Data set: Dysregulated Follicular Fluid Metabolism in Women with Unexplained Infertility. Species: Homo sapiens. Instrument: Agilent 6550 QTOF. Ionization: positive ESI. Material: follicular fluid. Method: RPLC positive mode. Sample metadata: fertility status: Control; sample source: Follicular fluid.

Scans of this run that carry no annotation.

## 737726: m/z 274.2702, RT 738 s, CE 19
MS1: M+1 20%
tall (> 40 %):
274.2701
medium (10–40 %):
106.0838
short (≤ 10 %):
256.2611; 102.0902; 161.1287; 233.1839; 109.1068; 107.0868; 212.2318; 258.1065

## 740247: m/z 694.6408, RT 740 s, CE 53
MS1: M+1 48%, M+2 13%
tall (> 40 %):
107.0829; 147.1147; 220.0858; 495.2727; 124.9984; 229.0200; 251.0622
medium (10–40 %):
184.0706; 309.2757; 114.0882

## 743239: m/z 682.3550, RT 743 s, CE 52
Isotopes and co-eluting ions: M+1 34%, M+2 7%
tall (> 40 %):
337.0183; 525.1715; 147.1121
medium (10–40 %):
393.0771; 109.1036; 581.2299; 239.0410; 243.0693; 149.0522; 469.1057

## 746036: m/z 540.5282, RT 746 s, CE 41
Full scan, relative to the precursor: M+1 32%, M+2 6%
tall (> 40 %):
256.2587; 283.2774; 282.2735; 311.2889
medium (10–40 %):
283.2567; 102.0893; 284.2878; 312.2905
short (≤ 10 %):
281.2902; 184.0674

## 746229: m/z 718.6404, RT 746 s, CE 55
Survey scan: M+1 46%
tall (> 40 %):
184.0704
medium (10–40 %):
240.0930; 124.9983; 137.0545; 123.1172; 147.1148; 133.0143
short (≤ 10 %):
282.2178; 109.1108; 406.2045

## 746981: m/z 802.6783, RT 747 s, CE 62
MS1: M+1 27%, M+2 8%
tall (> 40 %):
184.0706
medium (10–40 %):
124.9977
short (≤ 10 %):
104.1047

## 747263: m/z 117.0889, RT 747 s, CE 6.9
tall (> 40 %):
115.0500; 117.0873

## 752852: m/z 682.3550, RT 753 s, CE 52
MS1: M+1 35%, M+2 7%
tall (> 40 %):
525.1726; 337.0215; 147.1136; 393.0778; 581.2323
medium (10–40 %):
141.0670; 108.0775; 189.1611; 233.0643; 383.1376

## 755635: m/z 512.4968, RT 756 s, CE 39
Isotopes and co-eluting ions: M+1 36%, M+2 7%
tall (> 40 %):
256.2592; 283.2581
medium (10–40 %):
284.2641; 228.2301
short (≤ 10 %):
102.0882; 257.2599; 104.1066; 311.2894; 512.4902; 184.0707

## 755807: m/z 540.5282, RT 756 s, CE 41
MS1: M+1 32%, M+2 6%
tall (> 40 %):
283.2776; 311.2889; 256.2595; 282.2745
medium (10–40 %):
283.2588; 102.0901; 284.2895; 281.2891
short (≤ 10 %):
274.2705; 284.2630

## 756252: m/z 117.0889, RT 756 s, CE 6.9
tall (> 40 %):
103.0498; 103.2366

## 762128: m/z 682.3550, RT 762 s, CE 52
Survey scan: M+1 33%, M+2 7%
tall (> 40 %):
393.0846; 469.1115; 511.9904; 135.1127; 337.0132; 283.2541; 337.0834; 123.1094; 256.9735; 147.1153

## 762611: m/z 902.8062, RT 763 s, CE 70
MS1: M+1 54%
tall (> 40 %):
184.0697
medium (10–40 %):
106.9860; 124.9996; 119.0821; 146.9785; 109.1033; 184.1652; 191.9832; 121.0968; 263.9955

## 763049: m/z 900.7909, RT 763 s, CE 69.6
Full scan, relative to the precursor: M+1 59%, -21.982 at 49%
tall (> 40 %):
184.0696
medium (10–40 %):
146.9800; 162.9420; 109.0998; 124.9978; 108.0875; 129.1443; 257.9556; 222.0017
short (≤ 10 %):
280.0220

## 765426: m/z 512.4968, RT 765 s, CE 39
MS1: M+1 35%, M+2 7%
tall (> 40 %):
256.2591; 283.2578
medium (10–40 %):
102.0897; 228.2277; 284.2631; 257.2625; 184.0737; 274.2710
short (≤ 10 %):
104.1056; 311.2886

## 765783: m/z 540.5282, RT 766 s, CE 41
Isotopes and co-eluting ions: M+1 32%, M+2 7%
tall (> 40 %):
283.2784; 282.2748; 256.2598; 311.2891
medium (10–40 %):
283.2567; 284.2899; 102.0899; 312.2908
short (≤ 10 %):
101.0584; 257.2630

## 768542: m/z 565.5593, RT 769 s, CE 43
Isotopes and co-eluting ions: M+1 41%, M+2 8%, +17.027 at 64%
tall (> 40 %):
310.3062; 282.2749
medium (10–40 %):
309.3195
short (≤ 10 %):
281.2886; 283.2778; 311.3099; 304.0918; 135.1133; 167.0303

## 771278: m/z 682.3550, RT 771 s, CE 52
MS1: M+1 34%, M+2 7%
tall (> 40 %):
337.0157; 393.0789; 310.3018; 525.1707; 227.0426
medium (10–40 %):
104.1047; 161.1288; 351.1157; 147.1195; 105.0673

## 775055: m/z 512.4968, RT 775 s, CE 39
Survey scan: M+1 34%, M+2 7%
tall (> 40 %):
256.2593; 283.2572
medium (10–40 %):
102.0900; 184.0695; 284.2599; 228.2271; 274.2696; 311.2889; 104.1062
short (≤ 10 %):
512.4945

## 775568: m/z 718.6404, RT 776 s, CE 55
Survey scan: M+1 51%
tall (> 40 %):
184.0694
medium (10–40 %):
121.0635; 147.1130; 124.9971; 104.1101
short (≤ 10 %):
166.0629; 133.0825; 227.1952; 123.1133; 343.8593

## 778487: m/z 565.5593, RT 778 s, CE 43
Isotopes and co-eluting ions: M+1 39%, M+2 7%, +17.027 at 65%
tall (> 40 %):
282.2751; 310.3053
medium (10–40 %):
309.3220
short (≤ 10 %):
281.2878; 327.3340; 283.2771; 308.2874; 299.2967; 238.1050; 311.3063

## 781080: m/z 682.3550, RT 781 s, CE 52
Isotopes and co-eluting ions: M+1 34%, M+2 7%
tall (> 40 %):
114.0885; 393.0751; 141.0665; 525.1735; 337.0220; 245.2195; 175.0140; 581.2299; 147.1153; 305.0362

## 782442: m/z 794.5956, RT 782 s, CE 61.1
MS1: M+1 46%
tall (> 40 %):
184.0704
medium (10–40 %):
124.9961
short (≤ 10 %):
146.9777; 149.1328; 186.0748; 185.0734; 140.9012; 181.0187; 182.0553; 231.1395

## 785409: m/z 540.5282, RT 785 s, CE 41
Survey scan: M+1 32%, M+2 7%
tall (> 40 %):
282.2755; 283.2781; 256.2592
medium (10–40 %):
311.2893; 284.2889; 283.2597; 102.0903
short (≤ 10 %):
281.2918; 312.2922; 123.1138

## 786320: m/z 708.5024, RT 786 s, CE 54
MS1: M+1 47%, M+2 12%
tall (> 40 %):
439.1956; 184.0707; 495.2601; 383.1350; 124.9970
medium (10–40 %):
327.0724; 551.3158; 208.0869; 383.0717; 185.0731

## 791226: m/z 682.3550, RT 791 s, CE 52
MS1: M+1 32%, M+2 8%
tall (> 40 %):
337.0228; 393.0790; 239.0416; 469.1123
medium (10–40 %):
189.1587; 295.0997; 322.2400; 366.7138; 335.1006; 336.1081

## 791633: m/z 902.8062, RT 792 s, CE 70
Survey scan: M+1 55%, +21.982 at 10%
tall (> 40 %):
104.1035; 146.9801; 554.3222; 184.0724; 753.3278; 658.2687; 389.6777; 185.0832; 164.9223; 162.9420

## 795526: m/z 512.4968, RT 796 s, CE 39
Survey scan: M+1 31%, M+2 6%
tall (> 40 %):
256.2594; 283.2583
medium (10–40 %):
102.0897; 228.2288; 104.0210; 104.1044; 257.2617; 184.0706; 274.2659
short (≤ 10 %):
311.2885

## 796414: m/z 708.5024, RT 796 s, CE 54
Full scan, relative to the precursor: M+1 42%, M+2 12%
tall (> 40 %):
184.0705; 495.2599; 439.1942
medium (10–40 %):
383.1338; 327.0711; 186.0752; 185.0703; 124.9981; 121.0971
short (≤ 10 %):
167.0675

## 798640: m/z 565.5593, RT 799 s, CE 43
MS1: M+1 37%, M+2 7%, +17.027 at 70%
tall (> 40 %):
310.3053; 282.2742
medium (10–40 %):
309.3194
short (≤ 10 %):
281.2917; 283.2764; 311.3085; 102.9828; 124.9987; 327.3496; 299.3008

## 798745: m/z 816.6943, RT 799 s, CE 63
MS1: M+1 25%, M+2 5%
tall (> 40 %):
184.0703
medium (10–40 %):
124.9975
short (≤ 10 %):
185.0740; 166.0594; 104.1044

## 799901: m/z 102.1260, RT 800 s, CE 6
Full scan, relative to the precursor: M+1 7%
tall (> 40 %):
102.1261
short (≤ 10 %):
102.0903

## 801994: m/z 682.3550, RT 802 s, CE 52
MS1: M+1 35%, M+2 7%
tall (> 40 %):
337.0163; 393.0768; 525.1672; 185.1260
medium (10–40 %):
147.1114; 104.1025; 310.3084; 337.0795; 581.2327; 469.1087

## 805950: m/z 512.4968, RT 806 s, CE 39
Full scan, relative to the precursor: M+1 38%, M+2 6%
tall (> 40 %):
256.2591; 283.2594
medium (10–40 %):
104.1054; 311.2887; 274.2672; 257.2629; 102.0895; 124.9981; 184.0697
short (≤ 10 %):
228.2269

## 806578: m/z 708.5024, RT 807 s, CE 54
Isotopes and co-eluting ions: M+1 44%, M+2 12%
tall (> 40 %):
495.2584; 439.1966; 184.0689; 383.1330
medium (10–40 %):
124.9973; 185.0692; 174.0844
short (≤ 10 %):
114.0882; 166.0596; 327.0763

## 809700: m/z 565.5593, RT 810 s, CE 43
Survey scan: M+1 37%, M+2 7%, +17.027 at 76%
tall (> 40 %):
310.3057; 282.2733
short (≤ 10 %):
281.2917; 309.3187; 311.3048; 308.2861; 283.2729; 104.1024; 500.1288; 283.3008

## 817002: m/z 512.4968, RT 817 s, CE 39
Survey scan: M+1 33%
tall (> 40 %):
256.2596; 283.2592
medium (10–40 %):
184.0703; 102.0900; 284.2579; 104.1062
short (≤ 10 %):
124.9965; 512.5024; 166.0607; 228.2250

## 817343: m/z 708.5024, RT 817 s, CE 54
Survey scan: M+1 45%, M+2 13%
tall (> 40 %):
495.2584; 439.1964; 184.0704; 383.1334
medium (10–40 %):
185.0732; 124.9986; 327.0716; 307.1053
short (≤ 10 %):
123.0747; 202.1029

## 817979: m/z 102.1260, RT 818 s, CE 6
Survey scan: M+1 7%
tall (> 40 %):
102.1257
short (≤ 10 %):
102.0936; 102.1992

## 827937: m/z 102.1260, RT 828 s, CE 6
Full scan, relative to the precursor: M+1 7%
tall (> 40 %):
102.1258
short (≤ 10 %):
102.0874

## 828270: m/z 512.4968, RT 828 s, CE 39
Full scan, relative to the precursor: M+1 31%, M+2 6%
tall (> 40 %):
256.2594; 283.2596
medium (10–40 %):
104.1058; 102.0898; 184.0678; 257.2621
short (≤ 10 %):
284.2603; 228.2256; 106.0176; 274.2666

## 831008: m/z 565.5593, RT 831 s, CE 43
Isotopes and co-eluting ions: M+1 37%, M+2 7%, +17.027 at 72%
tall (> 40 %):
282.2735; 310.3050
medium (10–40 %):
309.3193
short (≤ 10 %):
281.2895; 283.2769; 311.3071; 299.2948; 104.1057; 309.3417; 122.0569

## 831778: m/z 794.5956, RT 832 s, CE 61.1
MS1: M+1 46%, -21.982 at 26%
tall (> 40 %):
184.0695
medium (10–40 %):
124.9973
short (≤ 10 %):
185.0753; 435.3193; 110.1003; 106.0692; 104.1049; 159.0508; 222.9949; 137.0216

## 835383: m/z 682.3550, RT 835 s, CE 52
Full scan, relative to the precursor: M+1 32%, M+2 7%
tall (> 40 %):
217.0800; 525.1831; 581.2302; 166.1516; 125.1077; 421.1930
medium (10–40 %):
469.1072; 109.0976; 147.0435; 304.0856

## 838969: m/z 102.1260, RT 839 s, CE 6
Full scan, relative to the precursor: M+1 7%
tall (> 40 %):
102.1259
short (≤ 10 %):
102.0901

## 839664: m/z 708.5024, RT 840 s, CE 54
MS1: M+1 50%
tall (> 40 %):
184.0707; 495.2578; 439.1961; 383.1350
medium (10–40 %):
124.9983; 327.0716; 185.0745
short (≤ 10 %):
126.0014; 306.8253; 131.0833

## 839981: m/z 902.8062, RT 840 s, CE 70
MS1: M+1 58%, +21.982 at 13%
tall (> 40 %):
146.9792; 184.0722
medium (10–40 %):
104.1038; 109.1000; 235.0003; 129.0886; 231.1289; 437.1949; 163.0131; 175.1473

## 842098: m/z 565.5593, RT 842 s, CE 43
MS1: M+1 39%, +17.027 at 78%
tall (> 40 %):
310.3065; 282.2751
medium (10–40 %):
281.2893
short (≤ 10 %):
309.3193; 283.2754; 311.3073; 123.1134; 171.0142; 270.8038; 327.3313

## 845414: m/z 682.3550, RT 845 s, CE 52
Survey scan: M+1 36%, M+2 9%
tall (> 40 %):
345.1528; 306.2759; 525.1643; 147.1123; 418.6523; 337.0219; 593.3834; 144.1160; 462.7266; 581.2383

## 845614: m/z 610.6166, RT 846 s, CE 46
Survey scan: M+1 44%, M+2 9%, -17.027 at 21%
tall (> 40 %):
195.0619; 310.3058; 174.0891; 282.2750
medium (10–40 %):
175.0922; 196.0643; 309.3180; 204.0972
short (≤ 10 %):
397.2078; 281.2896

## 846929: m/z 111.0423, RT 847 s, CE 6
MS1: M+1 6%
tall (> 40 %):
111.0419
short (≤ 10 %):
110.0565; 111.0790

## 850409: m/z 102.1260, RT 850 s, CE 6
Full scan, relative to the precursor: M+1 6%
tall (> 40 %):
102.1261
short (≤ 10 %):
102.0443

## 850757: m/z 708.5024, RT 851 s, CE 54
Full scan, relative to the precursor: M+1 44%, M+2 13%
tall (> 40 %):
184.0702; 439.1966; 495.2599
medium (10–40 %):
383.1336; 124.9976; 185.0724; 551.3163
short (≤ 10 %):
327.0729; 266.2725; 157.0959

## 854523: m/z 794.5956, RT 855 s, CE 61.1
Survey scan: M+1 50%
tall (> 40 %):
184.0699
medium (10–40 %):
124.9967
short (≤ 10 %):
146.9802; 185.0733; 248.8015; 133.0996; 381.1043; 252.8911; 166.0550; 125.9999

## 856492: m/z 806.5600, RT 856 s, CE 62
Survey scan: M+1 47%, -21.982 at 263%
tall (> 40 %):
184.0695
medium (10–40 %):
124.9989
short (≤ 10 %):
514.1267; 139.1219; 146.9774; 166.0595; 490.1244; 107.0826; 102.0886; 401.0967

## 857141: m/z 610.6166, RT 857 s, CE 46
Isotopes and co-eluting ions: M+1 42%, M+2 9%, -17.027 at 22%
tall (> 40 %):
282.2752; 310.3053; 174.0890; 195.0621
medium (10–40 %):
196.0651; 309.3212; 236.1232
short (≤ 10 %):
175.0918; 281.2892; 365.1821

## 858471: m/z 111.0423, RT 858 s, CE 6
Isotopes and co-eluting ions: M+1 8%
tall (> 40 %):
111.0416
short (≤ 10 %):
111.0770; 110.0879

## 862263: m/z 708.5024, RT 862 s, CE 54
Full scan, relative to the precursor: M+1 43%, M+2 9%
tall (> 40 %):
439.1961; 184.0692; 495.2576; 383.1319; 124.9967
medium (10–40 %):
327.0717; 146.9804; 104.1056; 219.1006
short (≤ 10 %):
356.8374

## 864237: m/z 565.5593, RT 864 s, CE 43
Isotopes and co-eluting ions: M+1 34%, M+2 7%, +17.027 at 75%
tall (> 40 %):
310.3060; 282.2745
medium (10–40 %):
281.2887
short (≤ 10 %):
309.3222; 311.3094; 165.0830; 283.2761; 163.0707; 282.2138; 299.3008

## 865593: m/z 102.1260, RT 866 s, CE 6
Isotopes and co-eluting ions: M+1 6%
tall (> 40 %):
102.1262

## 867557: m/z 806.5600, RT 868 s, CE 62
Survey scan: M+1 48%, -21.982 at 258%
tall (> 40 %):
184.0700
medium (10–40 %):
124.9967
short (≤ 10 %):
146.9795; 107.0831; 490.2924; 185.0747; 119.0876

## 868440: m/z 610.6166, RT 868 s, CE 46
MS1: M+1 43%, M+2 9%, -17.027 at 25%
tall (> 40 %):
282.2747; 195.0615; 310.3059; 174.0879
medium (10–40 %):
309.3199; 175.0917; 281.2899
short (≤ 10 %):
160.0729; 159.0660; 236.1245

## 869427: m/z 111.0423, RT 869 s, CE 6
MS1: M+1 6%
tall (> 40 %):
111.0419
short (≤ 10 %):
111.0778; 110.0513; 111.1391

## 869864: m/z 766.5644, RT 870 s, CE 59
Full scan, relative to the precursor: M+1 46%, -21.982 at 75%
tall (> 40 %):
184.0703
medium (10–40 %):
124.9975; 185.0727
short (≤ 10 %):
102.1252; 146.9806; 145.0969; 372.2445; 186.0821; 161.1281; 147.1114

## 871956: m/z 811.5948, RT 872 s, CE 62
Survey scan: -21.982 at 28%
tall (> 40 %):
184.0706
medium (10–40 %):
124.9976
short (≤ 10 %):
185.0739; 104.1049; 146.9791

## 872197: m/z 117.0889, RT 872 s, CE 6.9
tall (> 40 %):
100.1116

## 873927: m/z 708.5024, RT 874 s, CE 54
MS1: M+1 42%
tall (> 40 %):
184.0694; 495.2584; 439.1977; 327.0738
medium (10–40 %):
383.1389; 185.0731; 186.0745; 104.1038
short (≤ 10 %):
195.0613; 112.0442

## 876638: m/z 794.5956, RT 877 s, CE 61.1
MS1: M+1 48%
tall (> 40 %):
184.0700
medium (10–40 %):
124.9980
short (≤ 10 %):
185.0719; 162.9444

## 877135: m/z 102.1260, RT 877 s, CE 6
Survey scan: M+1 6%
tall (> 40 %):
102.1257

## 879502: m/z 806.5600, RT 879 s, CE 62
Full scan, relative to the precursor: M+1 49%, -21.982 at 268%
tall (> 40 %):
184.0703
medium (10–40 %):
146.9790; 124.9964
short (≤ 10 %):
314.2751; 266.9095; 185.0689; 682.2237; 105.0673; 372.8346; 197.1141

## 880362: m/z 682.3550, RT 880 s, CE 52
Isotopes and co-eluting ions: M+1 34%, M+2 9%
tall (> 40 %):
183.9621; 239.0418; 337.0160; 147.1122; 546.5366; 332.7719; 469.1098
medium (10–40 %):
581.2456; 443.1425; 294.0977

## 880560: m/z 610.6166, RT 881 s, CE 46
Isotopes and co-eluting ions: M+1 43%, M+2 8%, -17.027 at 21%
tall (> 40 %):
310.3058; 282.2746; 195.0616; 174.0888
medium (10–40 %):
175.0912
short (≤ 10 %):
196.0646; 365.1810; 309.3212; 397.2017; 311.3088

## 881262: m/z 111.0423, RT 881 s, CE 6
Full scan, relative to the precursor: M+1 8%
tall (> 40 %):
111.0425
short (≤ 10 %):
111.0770; 110.0579; 111.0069

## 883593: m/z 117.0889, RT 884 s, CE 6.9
tall (> 40 %):
116.1408
medium (10–40 %):
117.0715

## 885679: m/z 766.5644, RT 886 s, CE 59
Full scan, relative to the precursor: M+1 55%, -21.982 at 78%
tall (> 40 %):
184.0698
medium (10–40 %):
124.9963; 186.0744
short (≤ 10 %):
102.1254; 185.0726; 104.1028; 146.9801; 109.0999; 459.7181; 114.0882

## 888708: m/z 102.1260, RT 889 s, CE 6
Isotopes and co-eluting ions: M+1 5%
tall (> 40 %):
102.1260

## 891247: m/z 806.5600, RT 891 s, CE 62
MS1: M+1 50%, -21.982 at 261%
tall (> 40 %):
184.0687
short (≤ 10 %):
166.0592; 146.9784; 181.0216; 124.9984; 405.2297; 545.1661; 117.0685; 460.2471; 465.2290

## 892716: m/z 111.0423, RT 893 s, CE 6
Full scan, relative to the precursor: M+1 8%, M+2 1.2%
tall (> 40 %):
111.0417
short (≤ 10 %):
111.0786; 110.0564; 110.0331

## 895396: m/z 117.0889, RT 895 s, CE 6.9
tall (> 40 %):
101.0586; 105.0637

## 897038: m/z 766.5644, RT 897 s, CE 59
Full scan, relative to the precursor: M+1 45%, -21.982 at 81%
tall (> 40 %):
184.0703
medium (10–40 %):
124.9972; 185.0730; 104.1048
short (≤ 10 %):
166.0601; 186.0732; 149.0947; 102.1253; 344.1887; 123.1173

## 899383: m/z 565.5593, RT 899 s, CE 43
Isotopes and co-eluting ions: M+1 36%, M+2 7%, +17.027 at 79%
tall (> 40 %):
282.2741; 310.3050
medium (10–40 %):
281.2900
short (≤ 10 %):
283.2796; 309.3190; 310.2258; 311.3128; 136.0495; 138.9033; 146.0952

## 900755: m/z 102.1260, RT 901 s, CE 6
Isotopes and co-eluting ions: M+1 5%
tall (> 40 %):
102.1259
short (≤ 10 %):
102.0452

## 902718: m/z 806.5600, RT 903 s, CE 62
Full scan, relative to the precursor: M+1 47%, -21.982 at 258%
tall (> 40 %):
184.0700
medium (10–40 %):
124.9983; 175.1472; 146.9788; 166.0586
short (≤ 10 %):
121.0980; 111.0772; 107.0798; 109.0985; 135.1144

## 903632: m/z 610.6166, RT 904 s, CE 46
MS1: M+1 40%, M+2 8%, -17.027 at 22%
tall (> 40 %):
282.2751; 310.3050; 195.0611; 174.0886
medium (10–40 %):
196.0664
short (≤ 10 %):
175.0923; 309.3197; 236.1239; 283.2765; 124.0477

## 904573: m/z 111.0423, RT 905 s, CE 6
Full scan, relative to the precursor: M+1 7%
tall (> 40 %):
111.0424
short (≤ 10 %):
111.0882; 110.0035

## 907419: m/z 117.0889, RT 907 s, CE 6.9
tall (> 40 %):
100.1116

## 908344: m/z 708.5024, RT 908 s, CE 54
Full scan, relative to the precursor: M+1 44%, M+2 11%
tall (> 40 %):
184.0704; 495.2587; 439.1968; 383.1342
medium (10–40 %):
327.0722; 124.9966; 185.0741; 551.3151; 166.0585
short (≤ 10 %):
123.1135

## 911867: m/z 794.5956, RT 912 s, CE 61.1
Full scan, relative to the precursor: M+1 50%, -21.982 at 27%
tall (> 40 %):
184.0697
medium (10–40 %):
124.9975
short (≤ 10 %):
146.9802; 185.0739; 168.0627; 304.8817; 190.1203; 186.0774; 577.7005

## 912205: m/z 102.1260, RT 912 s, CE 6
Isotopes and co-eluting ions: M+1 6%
tall (> 40 %):
102.1256

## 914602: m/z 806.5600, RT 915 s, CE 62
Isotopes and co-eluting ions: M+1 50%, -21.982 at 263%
tall (> 40 %):
184.0706
medium (10–40 %):
124.9965; 146.9819
short (≤ 10 %):
244.9118; 331.9142; 114.1251; 104.1042; 159.1146; 601.0260; 747.4514

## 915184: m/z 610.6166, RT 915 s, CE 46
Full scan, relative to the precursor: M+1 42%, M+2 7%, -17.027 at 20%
tall (> 40 %):
282.2751; 195.0613; 310.3051; 174.0883
medium (10–40 %):
236.1238; 196.0660
short (≤ 10 %):
175.0904; 159.0747; 192.0969; 348.1526

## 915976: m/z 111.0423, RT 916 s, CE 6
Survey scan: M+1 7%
tall (> 40 %):
111.0425
short (≤ 10 %):
111.0767; 111.0901; 111.4881; 111.4147; 111.5100

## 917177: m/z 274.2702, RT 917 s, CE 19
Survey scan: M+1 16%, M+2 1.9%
tall (> 40 %):
274.2696
medium (10–40 %):
106.0845
short (≤ 10 %):
256.2607; 233.1865; 230.2406; 137.0915; 217.0761; 173.1271; 257.2594; 135.0423

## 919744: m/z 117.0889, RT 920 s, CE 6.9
tall (> 40 %):
101.9303

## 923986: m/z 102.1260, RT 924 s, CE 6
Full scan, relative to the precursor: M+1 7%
tall (> 40 %):
102.1260
short (≤ 10 %):
102.0944; 102.0443

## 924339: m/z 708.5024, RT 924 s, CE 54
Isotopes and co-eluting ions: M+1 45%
tall (> 40 %):
184.0701; 495.2570; 439.1982
medium (10–40 %):
124.9981; 383.1343; 327.0732; 185.0786; 121.0624
short (≤ 10 %):
440.1716; 174.0865

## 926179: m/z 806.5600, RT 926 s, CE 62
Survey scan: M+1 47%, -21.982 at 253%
tall (> 40 %):
184.0701
medium (10–40 %):
146.9791; 124.9975
short (≤ 10 %):
101.0555; 139.0757; 121.0994; 450.6802; 236.8170; 426.9666; 109.0998

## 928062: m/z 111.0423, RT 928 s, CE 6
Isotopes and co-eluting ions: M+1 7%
tall (> 40 %):
111.0419
short (≤ 10 %):
111.0774; 110.0726; 110.1025

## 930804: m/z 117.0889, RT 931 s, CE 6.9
tall (> 40 %):
100.1088
medium (10–40 %):
101.1191

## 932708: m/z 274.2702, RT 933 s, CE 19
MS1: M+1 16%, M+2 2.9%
tall (> 40 %):
274.2697
medium (10–40 %):
106.0841
short (≤ 10 %):
102.0890; 256.2610; 113.1309; 233.1840; 215.0041; 234.1837; 229.1888; 230.2441

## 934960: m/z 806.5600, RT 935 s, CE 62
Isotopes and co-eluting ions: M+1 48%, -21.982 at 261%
tall (> 40 %):
184.0698
medium (10–40 %):
124.9984
short (≤ 10 %):
146.9762; 145.0964; 109.0985; 121.0933; 117.0662; 184.0422; 351.2026; 138.0877

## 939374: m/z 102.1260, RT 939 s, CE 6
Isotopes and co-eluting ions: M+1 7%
tall (> 40 %):
102.1257
short (≤ 10 %):
102.0448; 102.0900

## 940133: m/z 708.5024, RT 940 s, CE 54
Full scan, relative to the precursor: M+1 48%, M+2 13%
tall (> 40 %):
184.0701; 495.2567; 439.1970
medium (10–40 %):
383.1331; 124.9973; 104.1045; 327.0663; 185.0753
short (≤ 10 %):
101.0561; 139.0716

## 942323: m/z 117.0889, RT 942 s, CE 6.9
tall (> 40 %):
100.4393; 100.9537

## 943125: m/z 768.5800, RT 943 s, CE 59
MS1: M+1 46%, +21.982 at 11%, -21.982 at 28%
tall (> 40 %):
184.0702
medium (10–40 %):
124.9969
short (≤ 10 %):
185.0736; 166.0599

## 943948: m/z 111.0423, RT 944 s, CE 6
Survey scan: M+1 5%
tall (> 40 %):
111.0418
medium (10–40 %):
111.0781
short (≤ 10 %):
110.0550

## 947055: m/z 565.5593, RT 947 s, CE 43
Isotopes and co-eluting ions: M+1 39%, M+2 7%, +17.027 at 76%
tall (> 40 %):
310.3055; 282.2744
medium (10–40 %):
309.3204
short (≤ 10 %):
283.2763; 311.3098; 281.2912; 104.1042; 237.0585; 506.4496

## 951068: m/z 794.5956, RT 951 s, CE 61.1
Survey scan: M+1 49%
tall (> 40 %):
184.0702
medium (10–40 %):
124.9974
short (≤ 10 %):
185.0739; 146.9786; 166.0552; 492.6566; 526.3206

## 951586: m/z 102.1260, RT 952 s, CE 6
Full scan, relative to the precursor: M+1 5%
tall (> 40 %):
102.1259

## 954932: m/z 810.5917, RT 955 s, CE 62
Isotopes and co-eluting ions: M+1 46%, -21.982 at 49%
tall (> 40 %):
184.0702
medium (10–40 %):
124.9979
short (≤ 10 %):
185.0739; 166.0647; 186.0747; 104.1056; 146.9798; 125.9987

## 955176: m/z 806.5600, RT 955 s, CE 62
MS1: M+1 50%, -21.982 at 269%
tall (> 40 %):
184.0696
medium (10–40 %):
124.9967; 119.0844; 146.9800
short (≤ 10 %):
100.9860; 157.0919; 234.8170; 105.0673; 443.2451; 355.2149

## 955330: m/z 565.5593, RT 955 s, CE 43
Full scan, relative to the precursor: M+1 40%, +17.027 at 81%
tall (> 40 %):
310.3055; 282.2751
medium (10–40 %):
309.3203; 281.2932
short (≤ 10 %):
311.3083; 283.2780; 169.0623; 341.1981; 281.2589; 114.0551

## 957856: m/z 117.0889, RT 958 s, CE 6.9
tall (> 40 %):
116.0608; 117.0682

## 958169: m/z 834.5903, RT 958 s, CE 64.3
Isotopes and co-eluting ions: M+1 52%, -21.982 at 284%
tall (> 40 %):
184.0705
medium (10–40 %):
146.9783; 124.9982
short (≤ 10 %):
131.0823; 133.1049; 302.8181; 185.0740; 257.9921; 119.0819; 295.1883

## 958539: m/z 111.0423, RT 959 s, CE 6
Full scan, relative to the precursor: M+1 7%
tall (> 40 %):
111.0422
short (≤ 10 %):
110.0558; 111.0877; 110.0769

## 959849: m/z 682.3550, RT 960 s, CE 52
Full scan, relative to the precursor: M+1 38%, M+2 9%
tall (> 40 %):
114.0885; 337.0166; 337.0994; 469.1131; 413.3035; 316.1027
medium (10–40 %):
239.0410; 105.1101; 308.2895; 497.1192

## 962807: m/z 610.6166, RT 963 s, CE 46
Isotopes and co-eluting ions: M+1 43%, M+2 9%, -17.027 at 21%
tall (> 40 %):
310.3052; 282.2744; 195.0625; 174.0888
medium (10–40 %):
196.0661; 281.2906; 167.0680
short (≤ 10 %):
236.1259; 309.3216; 397.2040

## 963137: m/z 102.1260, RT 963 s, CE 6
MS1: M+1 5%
tall (> 40 %):
102.1260
short (≤ 10 %):
102.0866
